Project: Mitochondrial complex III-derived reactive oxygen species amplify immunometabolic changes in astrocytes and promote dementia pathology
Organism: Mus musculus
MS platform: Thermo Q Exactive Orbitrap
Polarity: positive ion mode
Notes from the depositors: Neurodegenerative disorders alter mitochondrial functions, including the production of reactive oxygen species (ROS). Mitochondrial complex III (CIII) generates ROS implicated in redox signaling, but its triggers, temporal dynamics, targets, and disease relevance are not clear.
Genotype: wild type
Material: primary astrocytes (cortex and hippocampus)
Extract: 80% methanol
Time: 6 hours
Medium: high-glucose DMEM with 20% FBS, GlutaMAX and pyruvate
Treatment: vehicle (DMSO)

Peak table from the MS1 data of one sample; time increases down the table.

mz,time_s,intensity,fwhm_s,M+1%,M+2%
309.059,531,1.1e5,27,-,-
236.037,531,5.6e4,33,-,-
530.101,531,5.3e4,27,-,-
429.051,531,4.9e4,11,-,-
389.058,531,4.7e4,6,-,-
325.072,531,4.6e4,23,-,-
147.044,532,2.8e5,7,-,-
265.065,532,6.1e4,24,-,-
305.089,532,5.6e4,23,-,-
148.114,533,3.5e5,27,14,-
222.054,533,1.3e5,72,-,-
308.063,533,1.2e5,27,-,-
116.107,533,6.7e4,12,-,-
266.035,533,6.5e4,8,-,-
446.147,533,5.9e4,11,-,-
428.054,533,4.8e4,10,-,-
137.059,533,4.5e4,13,-,-
416.116,533,4.1e4,8,-,-
94.045,534,2.2e5,35,-,-
118.065,534,2.0e5,18,-,-
164.067,534,1.7e5,216,-,-
307.095,534,1.3e5,19,-,-
166.048,534,1.1e5,48,-,-
147.117,534,1.1e5,21,-,-
185.045,534,9.9e4,58,-,-
328.082,534,8.5e4,11,-,-
164.070,534,7.5e4,17,-,-
407.051,534,4.9e4,6,-,-
730.168,534,4.7e4,5,-,-
409.030,534,4.5e4,17,-,-
362.128,534,4.1e4,8,-,-
207.206,536,5.1e5,6,11,-
270.202,536,4.0e5,7,14,-
243.183,536,3.3e5,7,-,-
466.116,536,1.9e5,18,31,-
223.107,536,1.7e5,18,-,-
395.097,536,1.3e5,16,-,-
406.094,536,1.3e5,18,29,-
395.599,536,1.2e5,10,41,-
245.180,536,1.2e5,7,-,-
